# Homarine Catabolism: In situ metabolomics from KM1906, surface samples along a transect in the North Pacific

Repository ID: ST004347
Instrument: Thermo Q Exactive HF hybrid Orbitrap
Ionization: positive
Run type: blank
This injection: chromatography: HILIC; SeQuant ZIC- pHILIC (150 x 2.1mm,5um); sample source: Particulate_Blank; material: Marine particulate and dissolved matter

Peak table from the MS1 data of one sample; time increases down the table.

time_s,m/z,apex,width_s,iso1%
1257,236.953,3.7e4,14,-
1257,454.961,3.5e4,13,-
1257,188.923,3.3e4,39,-
1257,123.964,3.1e4,9,-
1257,125.096,2.4e4,6,-
1257,153.033,2.3e4,5,-
1258,174.993,2.7e4,13,-
1258,159.975,2.3e4,8,-
1259,104.050,3.0e4,25,-
1259,197.995,2.6e4,7,-
1259,71.030,2.6e4,13,-
1259,254.999,2.4e4,30,-
1259,544.940,3.1e4,8,-
1259,142.123,2.5e4,7,-
1260,242.996,2.8e4,21,-
1260,141.114,2.6e4,16,-
1261,77.039,5.9e4,10,-
1261,251.985,2.8e4,20,-
1262,216.095,7.2e4,15,-
1262,416.979,3.2e4,12,-
1262,260.151,2.9e4,10,-
1262,240.986,2.7e4,16,-
1262,115.051,2.4e4,18,-
1263,227.024,2.8e4,15,-
1263,100.087,2.4e4,5,-
1264,339.264,3.7e4,38,-
1264,454.961,3.6e4,14,-
1264,243.016,3.5e4,19,-
1264,88.051,3.4e4,29,-
1264,112.076,2.4e4,5,-
1265,100.113,7.6e4,74,-
1265,159.062,7.3e4,128,-
1265,99.971,2.5e4,10,-
1265,186.185,2.3e4,6,-
1266,122.060,2.3e4,5,-
1267,140.067,4.1e4,90,-
1267,84.045,2.3e4,5,-
1268,267.977,3.2e4,5,-
1268,173.081,2.7e4,24,-
1268,206.934,2.5e4,39,-
1268,501.914,6.3e4,23,-
1268,109.102,3.5e4,43,-
1268,470.939,2.8e4,12,-
1268,497.919,2.8e4,12,-
1268,161.013,2.7e4,14,-
1268,241.999,2.5e4,10,-
1269,392.288,4.5e4,14,-
1269,152.036,2.4e4,6,-
1270,227.234,4.6e4,17,-
1270,603.895,3.6e4,16,-
1272,60.058,9.4e4,14,-
1272,170.118,2.5e4,5,-
1272,65.012,2.5e4,13,-
1273,73.532,1.0e5,43,-
1273,247.961,4.2e4,53,-
1273,123.112,2.9e4,5,-
1273,201.001,2.8e4,14,-
1274,180.073,3.7e4,10,-
1274,122.687,3.2e4,20,-
1274,439.995,3.1e4,14,-
1274,398.968,3.1e4,7,-
1274,128.019,2.9e4,19,-
1274,98.990,2.9e4,17,-
1274,141.091,2.4e4,8,-
1275,106.038,3.3e4,25,-
1276,230.085,3.7e4,18,-
1276,228.019,3.1e4,24,-
1276,197.995,2.5e4,12,-
1277,122.072,3.0e4,7,-
1277,234.134,2.4e4,18,-
1278,137.984,6.7e4,43,-
1278,339.264,4.1e4,21,-
1278,111.541,3.5e4,8,-
1278,174.993,2.3e4,8,-
1278,216.095,7.3e4,24,-
1278,341.104,3.2e4,9,-
1279,542.941,4.3e4,31,-
1279,239.964,4.1e4,32,-
1279,273.127,4.1e4,18,-
1279,91.030,3.4e4,21,-
1279,257.933,2.9e4,6,-
1279,199.053,2.6e4,15,-
1280,327.001,3.1e4,17,-
1280,99.971,2.6e4,12,-
1280,211.097,2.3e4,12,-
1281,289.984,3.2e4,16,-
1281,121.966,3.1e4,9,-
1281,122.097,2.9e4,20,-
1281,230.065,2.7e4,11,-
1281,274.274,2.4e4,17,-
1282,161.096,3.7e4,45,-
1282,220.133,3.5e4,38,-
1282,353.936,3.4e4,44,-
1282,125.986,2.7e4,5,-
1282,206.934,2.4e4,11,-
1283,142.123,2.8e4,19,-
1283,88.051,2.7e4,8,-
1283,142.061,2.3e4,10,-
1284,60.058,7.7e4,8,-
1284,297.049,2.9e4,9,-
1284,109.102,2.8e4,9,-
1284,98.097,2.5e4,4,-
1285,183.033,4.0e4,22,-
1285,159.022,3.7e4,15,-
1285,343.154,3.4e4,32,-
1285,133.967,3.0e4,17,-
1285,241.999,2.9e4,9,-
1285,116.953,2.6e4,9,-
1286,142.048,5.5e4,12,-
1286,85.051,4.6e4,15,-
1286,213.077,3.9e4,34,-
1286,260.151,3.3e4,5,-
1286,161.041,3.0e4,14,-
1286,167.013,2.8e4,14,-
1286,144.138,2.7e4,15,-
1287,126.035,5.4e4,46,-
1287,397.972,3.3e4,35,-
1287,153.033,3.1e4,30,-
1287,136.997,2.9e4,18,-
1288,155.107,2.7e4,7,-
1288,130.086,2.7e4,10,-
1288,83.038,8.7e4,9,-
1288,104.050,3.3e4,22,-
1288,201.001,2.9e4,15,-
1288,171.138,2.7e4,6,-
1289,126.066,4.4e4,13,-
1289,290.269,3.9e4,65,-
1289,112.076,3.6e4,21,-
1289,128.107,2.6e4,10,-
1291,106.087,5.0e4,84,-
1291,99.988,3.2e4,42,-
1291,71.030,3.1e4,18,-
1291,141.114,2.7e4,20,-
1292,145.934,4.6e4,29,-
1292,142.996,4.3e4,27,-
1292,80.980,4.0e4,29,-
1292,174.993,2.7e4,12,-
1293,60.058,7.4e4,11,-
1293,102.029,3.1e4,32,-
1293,81.521,2.7e4,10,-
1293,96.053,2.5e4,7,-
1293,178.123,2.5e4,11,-
1294,170.027,9.7e4,48,-
1294,222.057,7.4e4,19,-
1294,184.075,5.5e4,70,-
1294,267.977,4.4e4,43,-
1294,241.155,3.0e4,18,-
1294,110.060,2.6e4,11,-
1294,183.994,2.4e4,6,-
1295,77.039,7.1e4,18,-
1295,329.964,4.8e4,21,-
1295,262.050,4.6e4,28,-
1295,191.957,4.4e4,25,-
1295,199.053,4.2e4,5,-
1295,368.958,2.9e4,9,-
1295,101.060,2.5e4,9,-
1295,123.117,2.5e4,7,-
1295,72.045,2.3e4,15,-
1296,198.009,1.0e5,25,-
1296,188.923,4.0e4,24,-
1296,243.017,3.5e4,5,-
1296,398.968,3.5e4,18,-
1296,111.081,3.3e4,5,-
1296,523.896,2.8e4,14,-
1296,253.952,2.7e4,8,-
1296,97.065,2.5e4,23,-
1297,499.952,3.6e4,44,-
1297,202.180,3.5e4,31,-
1297,135.102,3.3e4,48,-
1297,99.971,2.8e4,5,-
1297,394.007,2.7e4,12,-
1297,102.536,2.6e4,8,-
1297,234.134,2.5e4,16,-
1297,123.141,2.3e4,7,-
1297,99.041,4.3e4,32,-
1297,145.028,3.9e4,81,-
1297,439.995,3.7e4,14,-
1297,107.086,2.5e4,6,-
1298,83.536,9.8e4,19,-
1298,104.908,7.2e4,36,-
1298,179.997,5.4e4,49,-
1298,178.023,5.2e4,37,-
1298,118.986,4.9e4,14,-
1298,192.954,4.5e4,41,-
1298,84.056,4.2e4,38,-
1298,126.021,3.3e4,9,-
1298,649.884,3.1e4,5,-
1298,277.086,2.3e4,6,-
1299,77.039,8.1e4,9,-
1299,120.973,5.6e4,19,-
1299,214.971,3.6e4,57,-
1299,141.014,3.4e4,17,-
1299,121.966,3.1e4,5,-
1299,310.988,2.7e4,8,-
1300,73.532,9.6e4,11,-
1300,124.004,8.4e4,35,-
1300,233.981,8.1e4,29,-
1300,83.018,7.6e4,35,-
1300,208.967,3.9e4,43,-
1300,438.998,3.5e4,34,-
1300,647.884,3.3e4,22,-
1300,229.199,3.0e4,11,-
1300,100.040,2.6e4,23,-
1301,223.987,7.4e4,34,-
1301,64.017,5.7e4,33,-
1301,227.228,4.8e4,14,-
1301,230.065,3.7e4,5,-
1301,199.169,3.5e4,23,-
1301,211.062,3.1e4,11,-
1301,503.913,2.9e4,16,-
1301,142.123,2.8e4,19,-
1302,123.007,7.3e4,33,-
1302,542.941,5.7e4,24,-
1302,230.085,4.5e4,26,-
1302,144.138,2.9e4,5,-
1302,183.078,2.7e4,10,-
1303,415.982,4.5e4,25,-
1303,98.978,4.1e4,29,-
1303,290.269,3.7e4,17,-
1303,134.964,3.4e4,41,-
1303,161.041,2.9e4,10,-
1304,144.031,4.0e4,47,-
1304,96.053,4.0e4,17,-
1304,254.999,3.7e4,22,-
1304,229.950,3.5e4,15,-
1304,353.936,3.3e4,12,-
1304,257.933,3.0e4,5,-
1304,219.990,2.8e4,8,-
1305,60.058,8.7e4,13,-
1305,106.038,3.1e4,13,-
1305,261.006,3.0e4,22,-
1305,112.076,2.9e4,10,-
1305,274.274,2.7e4,5,-
1305,315.999,2.6e4,11,-
1306,416.979,4.1e4,43,-
1306,177.026,3.3e4,26,-
1307,414.981,8.3e4,28,-
1307,144.052,6.3e4,43,-
1307,392.288,4.3e4,30,-
1307,228.232,4.2e4,43,-
1307,503.913,4.1e4,12,-
1307,327.001,4.0e4,12,-
1307,543.942,2.4e4,13,-
1307,328.978,7.8e4,28,-
1307,227.226,4.9e4,8,-
1307,136.997,3.5e4,24,-
1307,97.077,3.3e4,49,-
1307,227.024,3.2e4,18,-
1307,368.958,2.7e4,6,-
1308,396.970,7.6e4,35,-
1308,217.006,6.3e4,19,-
1308,116.953,4.3e4,11,-
1308,454.961,3.7e4,31,-
1308,183.033,3.5e4,18,-
1308,115.956,2.8e4,10,-
1308,110.060,2.5e4,11,-
1308,169.122,2.4e4,7,-
1309,119.036,7.8e4,74,-
1309,130.086,2.6e4,12,-
1309,137.056,2.6e4,6,-
1311,95.546,5.5e4,38,-
1311,91.030,3.8e4,6,-
1311,71.030,3.5e4,6,-
1311,439.995,2.7e4,5,-
1311,187.126,2.3e4,6,-
1312,143.040,6.3e4,53,-
1312,159.065,3.5e4,57,-
1312,213.077,3.4e4,22,-
1312,106.038,3.4e4,5,-
1312,497.919,2.9e4,16,-
1312,153.091,2.4e4,7,-
1313,392.288,4.3e4,9,-
1313,227.229,4.3e4,8,-
1313,397.972,3.2e4,24,-
1313,499.952,3.0e4,5,-
1313,104.050,2.9e4,6,-
1313,183.035,2.7e4,15,-
1314,175.990,3.6e4,56,-
1314,109.101,3.2e4,24,-
1314,136.000,3.1e4,8,-
1315,98.991,3.7e4,6,-
1315,190.050,3.7e4,9,-
1315,260.009,3.5e4,12,-
1315,206.934,3.1e4,28,-
1315,230.065,3.0e4,12,-
1316,154.948,6.0e4,24,-
1316,247.960,3.6e4,9,-
1316,398.968,3.2e4,7,-
1316,603.895,3.0e4,8,-
1316,159.975,2.8e4,8,-
1316,220.133,3.5e4,5,-
